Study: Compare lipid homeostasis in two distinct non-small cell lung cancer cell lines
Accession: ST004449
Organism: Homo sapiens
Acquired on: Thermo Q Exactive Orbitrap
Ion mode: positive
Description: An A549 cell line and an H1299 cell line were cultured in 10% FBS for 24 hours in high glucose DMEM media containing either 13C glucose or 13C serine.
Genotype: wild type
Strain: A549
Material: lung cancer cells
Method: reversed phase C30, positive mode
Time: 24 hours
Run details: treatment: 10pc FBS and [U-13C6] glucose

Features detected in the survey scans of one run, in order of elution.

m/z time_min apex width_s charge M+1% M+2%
676.1371 1.75 4.0e5 7 3 130 -
333.1883 1.75 3.9e5 8 - - -
576.3956 1.75 3.8e5 8 - - -
671.4686 1.75 3.8e5 2 - - -
762.8678 1.75 3.8e5 4 - - -
210.1967 1.75 3.7e5 36 - - -
608.0888 1.75 3.6e5 5 - - -
678.4645 1.75 3.6e5 7 - - -
305.1571 1.75 3.5e5 7 - - -
593.0838 1.75 3.5e5 6 3 73 -
777.8755 1.75 3.4e5 3 - - -
545.3754 1.75 3.4e5 10 - - -
829.5747 1.75 3.4e5 2 2 68 -
598.4214 1.75 3.3e5 2 - - -
298.2224 1.75 3.3e5 12 - - -
549.3876 1.75 3.3e5 5 - - -
405.2461 1.75 3.2e5 9 - - -
617.7666 1.75 3.2e5 3 - - -
563.7297 1.75 3.0e5 5 - - -
261.1309 1.75 2.9e5 8 - - -
574.8989 1.75 2.9e5 3 - - -
780.5320 1.75 2.9e5 2 - - -
750.0142 1.75 2.8e5 3 - - -
494.3420 1.75 2.8e5 1 - - -
896.6165 1.75 2.7e5 3 - - -
768.5333 1.75 2.7e5 2 - - -
851.5878 1.75 2.7e5 3 - - -
720.1664 1.75 2.6e5 2 - - -
460.3121 1.75 2.6e5 10 - - -
593.3074 1.75 2.6e5 12 - - -
637.4412 1.75 2.5e5 2 - - -
722.4908 1.75 2.5e5 3 - - -
559.0586 1.75 2.4e5 2 - - -
326.2171 1.75 2.4e5 4 - - -
253.1647 1.75 2.3e5 10 - - -
638.3654 1.75 2.3e5 9 - - -
616.2927 1.75 2.3e5 2 - - -
808.0579 1.75 2.2e5 1 - - -
297.1909 1.75 2.2e5 9 - - -
414.2699 1.75 2.2e5 3 - - -
486.3275 1.76 2.6e5 9 - - -
617.4339 1.78 1.3e6 5 2 41 -
559.3921 1.78 1.1e6 5 - - -
748.5230 1.78 1.1e6 5 2 56 -
763.5288 1.78 1.0e6 5 - - -
573.4084 1.78 1.0e6 5 2 49 -
588.4137 1.78 1.0e6 5 - - -
610.4261 1.78 9.1e5 5 - - -
566.4004 1.78 9.0e5 5 2 45 -
595.4215 1.78 8.5e5 5 2 58 -
655.7946 1.78 7.9e5 5 3 100 -
639.4470 1.78 7.8e5 5 2 81 -
668.4684 1.78 7.5e5 5 2 75 -
537.3794 1.78 7.2e5 5 2 52 -
631.7761 1.78 7.1e5 6 3 80 -
645.7902 1.78 7.0e5 5 3 98 -
636.4467 1.78 6.9e5 5 3 94 -
611.7678 1.78 6.5e5 5 3 99 -
679.8127 1.78 6.5e5 5 3 110 -
650.4618 1.78 6.2e5 5 3 95 -
709.1638 1.78 6.1e5 5 3 105 -
666.1324 1.78 6.1e5 5 3 72 -
631.1148 1.78 6.0e5 5 - - -
592.4196 1.78 5.8e5 5 3 111 -
661.9626 1.78 5.7e5 5 - - -
665.1376 1.78 5.7e5 5 3 173 -
493.3527 1.78 5.5e5 6 2 53 -
699.1598 1.78 5.3e5 5 3 88 -
728.5103 1.78 5.3e5 5 3 98 -
597.0923 1.78 4.8e5 6 3 147 -
757.8624 1.78 4.7e5 5 - - -
568.4009 1.78 4.5e5 4 3 78 -
602.7578 1.78 4.5e5 5 3 78 -
756.5230 1.78 4.4e5 5 - - -
597.7529 1.78 4.4e5 6 3 82 -
591.4146 1.78 4.4e5 5 - - -
864.6080 1.78 4.3e5 4 2 107 -
749.5152 1.78 4.2e5 5 - - -
583.0758 1.78 4.0e5 5 3 108 -
543.7218 1.78 3.9e5 4 3 79 -
733.1832 1.78 3.9e5 5 - - -
457.3243 1.78 3.9e5 6 - - -
865.6000 1.78 3.5e5 6 2 108 -
763.1965 1.78 3.4e5 6 - - -
747.8580 1.78 3.4e5 5 3 119 -
655.1346 1.78 3.3e5 6 3 147 -
625.9330 1.78 3.2e5 7 - - -
564.0629 1.78 3.0e5 4 - - -
442.3191 1.78 2.9e5 4 - - -
578.4060 1.78 2.9e5 5 3 86 -
384.2591 1.78 2.6e5 9 - - -
428.2861 1.78 2.4e5 9 - - -
238.1414 1.78 2.2e5 8 - - -
414.3062 1.79 1.3e6 8 - - -
400.2905 1.79 1.2e6 8 - - -
762.5383 1.79 1.2e6 4 2 64 -
502.3586 1.79 1.1e6 6 1 25 -
718.5123 1.79 1.1e6 4 2 52 -
618.4436 1.79 1.1e6 8 1 26 -
560.4007 1.79 1.1e6 8 1 34 -
682.4853 1.79 1.1e6 3 - - -
685.6245 1.79 1.1e6 8 1 54 -
604.4272 1.79 1.0e6 8 1 55 -
740.5274 1.79 1.0e6 4 2 65 -
361.2214 1.79 1.0e6 11 - - -
711.5059 1.79 1.0e6 5 2 65 -
444.3169 1.79 1.0e6 9 - - -
546.3851 1.79 1.0e6 5 1 31 -
764.5366 1.79 9.8e5 4 - - -
472.3480 1.79 9.6e5 8 - - -
706.4956 1.79 9.5e5 5 - - -
648.4537 1.79 9.5e5 5 1 38 -
616.4429 1.79 9.5e5 7 3 57 -
791.5609 1.79 9.5e5 4 2 73 -
574.4169 1.79 9.4e5 8 - - -
720.5125 1.79 9.3e5 5 - - -
755.5318 1.79 9.0e5 4 2 74 -
587.4241 1.79 8.8e5 7 - - -
730.6830 1.79 8.8e5 7 1 66 -
386.2749 1.79 8.7e5 10 - - -
544.3877 1.79 8.6e5 5 2 49 -
653.4635 1.79 8.4e5 4 2 60 -
239.1491 1.79 8.4e5 15 - - -
723.8404 1.79 8.4e5 4 3 88 -
704.8262 1.79 8.4e5 5 - - -
529.3821 1.79 8.4e5 6 - - -
689.8169 1.79 8.4e5 5 3 89 -
750.5213 1.79 8.3e5 5 - - -
684.8191 1.79 8.3e5 4 3 89 -
624.4426 1.79 8.3e5 5 2 53 -
615.2893 1.79 8.2e5 9 - - -
660.8000 1.79 8.1e5 5 3 73 -
558.4028 1.79 7.9e5 6 3 57 -
626.4425 1.79 7.8e5 5 3 95 -
356.2641 1.79 7.8e5 9 - - -
835.5864 1.79 7.8e5 4 2 63 -
667.4799 1.79 7.8e5 6 2 68 -
697.4902 1.79 7.7e5 5 2 60 -
641.1185 1.79 7.7e5 5 3 99 -
784.5534 1.79 7.6e5 3 2 92 -
515.3662 1.79 7.6e5 6 2 49 -
551.3956 1.79 7.5e5 6 2 42 -
328.2330 1.79 7.5e5 17 - - -
675.8062 1.79 7.4e5 5 - - -
806.5656 1.79 7.4e5 5 2 87 -
675.1415 1.79 7.3e5 5 - - -
808.5629 1.79 7.3e5 5 - - -
488.3432 1.79 7.2e5 9 - - -
738.8489 1.79 7.2e5 5 - - -
822.5791 1.79 7.1e5 4 - - -
747.5348 1.79 7.1e5 7 2 68 -
726.5114 1.79 7.0e5 5 2 70 -
741.5169 1.79 6.9e5 5 2 83 -
820.5814 1.79 6.9e5 5 2 71 -
240.1805 1.79 6.9e5 8 - - -
645.4662 1.79 6.9e5 6 - - -
486.3455 1.79 6.9e5 5 2 47 -
370.2798 1.79 6.8e5 8 - - -
694.4879 1.79 6.8e5 5 3 115 -
713.8354 1.79 6.8e5 5 3 88 -
557.2473 1.79 6.8e5 6 - - -
733.8454 1.79 6.7e5 5 3 95 -
769.5483 1.79 6.7e5 6 2 85 -
675.9783 1.79 6.6e5 4 2 96 -
638.4591 1.79 6.6e5 7 - - -
879.6133 1.79 6.5e5 4 2 66 -
607.0953 1.79 6.5e5 5 3 93 -
799.5593 1.79 6.3e5 5 2 93 -
690.9835 1.79 6.3e5 5 - - -
508.3585 1.79 6.3e5 5 - - -
842.5951 1.79 6.2e5 4 2 76 -
464.3325 1.79 6.2e5 5 2 45 -
705.0000 1.79 6.2e5 4 - - -
743.1867 1.79 6.1e5 5 3 97 -
821.5716 1.79 6.1e5 6 - - -
577.7447 1.79 6.1e5 5 3 105 -
692.4795 1.79 6.1e5 5 - - -
532.3696 1.79 6.0e5 7 - - -
587.7486 1.79 6.0e5 5 3 66 -
828.5800 1.79 6.0e5 4 2 96 -
522.3745 1.79 6.0e5 5 2 58 -
621.1113 1.79 5.9e5 5 3 74 -
720.0048 1.79 5.9e5 6 - - -
430.3014 1.79 5.9e5 8 - - -
617.1008 1.79 5.9e5 5 - - -
635.7866 1.79 5.9e5 4 3 108 -
621.7716 1.79 5.9e5 5 3 87 -
813.5752 1.79 5.8e5 4 2 124 -
281.1960 1.79 5.8e5 12 - - -
582.4163 1.79 5.7e5 6 3 92 -
606.4351 1.79 5.7e5 6 3 71 -
563.0692 1.79 5.6e5 5 3 79 -
718.8422 1.79 5.6e5 4 3 129 -
850.5943 1.79 5.5e5 4 2 68 -
807.5599 1.79 5.5e5 6 - - -
325.2213 1.79 5.5e5 9 - - -
601.7644 1.79 5.5e5 4 3 120 -
669.8092 1.79 5.5e5 4 3 95 -
471.3402 1.79 5.4e5 5 - - -
580.4168 1.79 5.4e5 7 2 53 -
689.9949 1.79 5.4e5 8 - - -
778.0473 1.79 5.3e5 5 - - -
770.5389 1.79 5.3e5 5 2 96 -
798.5696 1.79 5.3e5 6 2 99 -
712.9962 1.79 5.3e5 4 - - -
772.5371 1.79 5.2e5 6 3 71 -
767.8668 1.79 5.2e5 5 - - -
872.6073 1.79 5.2e5 6 - - -
634.4381 1.79 5.1e5 7 - - -
705.1591 1.79 5.1e5 5 - - -
631.9533 1.79 5.1e5 5 - - -
794.5469 1.79 5.0e5 5 - - -
857.6006 1.79 5.0e5 5 2 97 -
886.6213 1.79 4.9e5 4 2 86 -
553.0669 1.79 4.9e5 3 - - -
646.7842 1.79 4.9e5 6 3 68 -
685.8123 1.79 4.8e5 5 - - -
938.6551 1.79 4.8e5 5 - - -
697.0028 1.79 4.7e5 7 - - -
849.6019 1.79 4.7e5 4 2 86 -
609.4377 1.79 4.7e5 7 2 78 -
403.2326 1.79 4.7e5 12 - - -
748.8539 1.79 4.7e5 5 - - -
289.1621 1.79 4.7e5 8 - - -
311.2064 1.79 4.7e5 10 - - -
902.1290 1.79 4.6e5 5 - - -
536.3901 1.79 4.6e5 6 - - -
339.2376 1.79 4.6e5 9 - - -
602.9322 1.79 4.5e5 4 - - -
764.0308 1.79 4.5e5 6 - - -
871.6156 1.79 4.5e5 5 2 131 -
640.4590 1.79 4.4e5 5 3 86 -
717.6147 1.79 4.4e5 13 - - -
683.9752 1.79 4.3e5 7 2 121 -
500.3610 1.79 4.3e5 8 2 85 -
587.0887 1.79 4.3e5 6 - - -
223.1541 1.79 4.3e5 7 - - -
212.1646 1.79 4.3e5 9 - - -
553.7246 1.79 4.3e5 4 3 66 -
682.9867 1.79 4.2e5 6 - - -
776.5562 1.79 4.2e5 6 - - -
573.0726 1.79 4.2e5 5 - - -
548.3937 1.79 4.2e5 6 - - -
507.3692 1.79 4.1e5 6 - - -
893.6291 1.79 4.0e5 3 2 103 -
567.7410 1.79 4.0e5 6 3 101 -
435.3111 1.79 3.9e5 3 - - -
456.3171 1.79 3.9e5 8 - - -
923.6413 1.79 3.9e5 6 2 81 -
703.8320 1.79 3.9e5 4 3 113 -
852.5886 1.79 3.8e5 8 - - -
777.2091 1.79 3.8e5 5 - - -
227.2118 1.79 3.8e5 6 - - -
656.7887 1.79 3.8e5 4 - - -
908.6369 1.79 3.8e5 6 - - -
828.0920 1.79 3.7e5 6 - - -
398.2747 1.79 3.7e5 8 - - -
572.4181 1.79 3.7e5 7 - - -
815.0650 1.79 3.7e5 5 - - -
478.3484 1.79 3.7e5 4 - - -
347.2040 1.79 3.7e5 10 - - -
295.2114 1.79 3.7e5 8 - - -
739.1825 1.79 3.7e5 6 - - -
767.5416 1.79 3.5e5 4 - - -
844.0870 1.79 3.5e5 6 - - -
268.2118 1.79 3.5e5 9 - - -
665.6561 1.79 3.4e5 8 - - -
442.3016 1.79 3.4e5 8 - - -
535.2655 1.79 3.4e5 12 - - -
910.6321 1.79 3.4e5 7 - - -
837.0778 1.79 3.3e5 6 - - -
383.2041 1.79 3.2e5 7 - - -
752.5295 1.79 3.2e5 4 3 106 -
303.1777 1.79 3.2e5 9 - - -
392.2338 1.79 3.2e5 6 - - -
252.1570 1.79 3.1e5 4 - - -
463.2880 1.79 3.0e5 8 - - -
838.5728 1.79 3.0e5 9 - - -
915.6428 1.79 2.9e5 4 2 132 -
500.3430 1.79 2.9e5 7 - - -
683.6097 1.79 2.8e5 8 - - -
689.1566 1.79 2.7e5 5 - - -
289.2484 1.81 4.2e5 13 - - -
340.2326 1.81 2.2e5 8 - - -
725.5224 1.84 5.8e5 6 2 62 -
587.9270 1.84 3.0e5 5 - - -
375.2354 1.84 2.9e5 4 - - -
236.1622 1.84 2.9e5 6 - - -
806.0798 1.84 2.4e5 4 - - -
259.2380 1.84 2.2e5 10 - - -
214.1802 1.85 1.3e6 11 1 12 -
428.3220 1.85 9.1e5 10 - - -
530.3902 1.85 8.8e5 7 1 28 -
588.4333 1.85 7.1e5 8 - - -
237.0831 1.85 7.0e5 24 - - -
632.4603 1.85 6.6e5 9 1 29 -
732.6614 1.85 6.5e5 11 1 49 -
707.6065 1.85 6.4e5 7 1 52 -
250.1777 1.85 6.2e5 9 - - -
652.4747 1.85 5.1e5 4 2 62 -
703.5087 1.85 5.0e5 5 2 73 -
623.4534 1.85 5.0e5 5 - - -
690.5011 1.85 4.8e5 5 1 28 -
754.5443 1.85 4.4e5 5 - - -
748.5417 1.85 4.3e5 3 - - -
543.3977 1.85 4.1e5 5 - - -
594.4325 1.85 3.9e5 5 2 75 -
681.4962 1.85 3.5e5 5 2 94 -
326.2536 1.85 3.2e5 7 - - -
850.6099 1.85 3.2e5 4 - - -
514.3769 1.85 2.9e5 5 - - -
894.6373 1.85 2.6e5 5 - - -
354.2483 1.85 2.2e5 9 - - -
857.1127 1.85 2.0e5 5 - - -
835.1002 1.85 1.9e5 5 - - -
387.1803 1.87 9.4e5 9 1 26 33
486.3638 1.87 7.7e5 9 1 32 -
384.2955 1.87 7.4e5 10 1 21 -
442.3375 1.87 7.1e5 11 - - -
674.4862 1.87 6.4e5 6 2 50 -
544.4060 1.87 5.5e5 8 - - -
354.2849 1.87 5.5e5 19 - - -
646.4761 1.87 5.1e5 6 - - -
500.3797 1.87 4.9e5 10 - - -
601.4402 1.87 4.8e5 3 - - -
745.6572 1.87 4.6e5 7 - - -
231.0934 1.87 4.5e5 9 - - -
565.4113 1.87 4.2e5 5 2 53 -
630.4611 1.87 4.1e5 4 2 57 -
255.2430 1.87 4.1e5 24 - - -
732.5289 1.87 4.1e5 4 - - -
211.1694 1.87 4.0e5 10 - - -
512.3012 1.87 4.0e5 10 - - -
421.3173 1.87 3.8e5 12 - - -
310.2356 1.87 3.6e5 8 - - -
301.0752 1.87 3.4e5 4 - - -
340.2692 1.87 3.4e5 9 - - -
470.3329 1.87 3.2e5 10 - - -
783.5644 1.87 3.0e5 4 - - -
761.5503 1.87 3.0e5 4 - - -
659.4825 1.87 2.8e5 6 - - -
259.1540 1.87 2.8e5 12 - - -
376.2178 1.87 2.5e5 9 - - -
225.1457 1.87 2.5e5 7 - - -
521.3850 1.87 2.5e5 3 - - -
550.4061 1.87 2.4e5 5 - - -
811.7039 1.87 2.4e5 6 - - -
666.6593 1.87 2.3e5 2 - - -
517.2567 1.87 2.3e5 8 - - -
456.3347 1.87 2.3e5 4 - - -
393.2859 1.87 2.2e5 8 - - -
418.2226 1.87 2.1e5 6 - - -
718.6172 1.87 2.0e5 7 - - -
546.2853 1.87 2.0e5 7 - - -
426.3061 1.87 2.0e5 8 - - -
710.5172 1.87 2.0e5 6 2 76 -
657.5933 1.87 1.9e5 8 - - -
270.2428 1.90 2.4e5 9 - - -
269.1720 1.92 8.4e5 10 1 10 -
293.1089 1.92 7.0e5 9 - - -
313.1982 1.92 6.1e5 9 - - -
398.3113 1.92 4.4e5 14 1 17 21
300.2169 1.92 2.6e5 9 - - -
273.2536 1.93 5.3e5 12 1 18 -
371.2401 2.00 1.0e6 9 1 15 -
337.1046 2.00 1.0e6 10 1 21 -
374.1962 2.00 6.6e5 6 1 19 -
327.2139 2.00 6.3e5 12 1 12 -
332.1492 2.00 4.8e5 11 1 19 -
417.2821 2.00 4.3e5 8 1 20 -
254.2114 2.00 3.8e5 15 - - -
550.2698 2.00 3.4e5 11 1 28 -
456.3532 2.00 3.3e5 8 1 24 -
558.4218 2.00 2.9e5 8 - - -
256.2271 2.00 2.6e5 17 - - -
602.4487 2.00 2.6e5 6 1 33 -
412.3270 2.00 2.6e5 14 - - -
453.3688 2.00 2.5e5 12 1 33 -
272.2223 2.00 2.1e5 12 - - -
382.3163 2.00 2.0e5 6 - - -
514.3956 2.00 2.0e5 11 - - -
574.3170 2.00 2.0e5 6 - - -
353.0786 2.00 2.0e5 7 - - -
470.3685 2.00 1.9e5 10 - - -
449.2941 2.05 1.9e5 14 - - -
385.2558 2.06 7.1e5 11 1 19 -
540.3325 2.06 5.3e5 12 1 34 -
431.2978 2.06 4.7e5 11 1 20 -
341.2296 2.06 3.6e5 10 - - -
733.5184 2.06 2.3e5 10 - - -
370.2012 2.06 2.4e5 19 - - -
506.3480 2.06 2.2e5 14 - - -
301.2850 2.09 9.5e5 10 1 18 -
448.2907 2.09 8.2e5 14 - - -
305.3032 2.09 6.3e5 20 1 12 -
616.4426 2.09 2.1e5 12 - - -
372.1359 2.10 2.6e5 8 - - -
689.4920 2.10 2.5e5 12 2 62 -
740.5266 2.10 1.9e5 13 2 82 -
327.0780 2.12 1.9e5 8 - - -
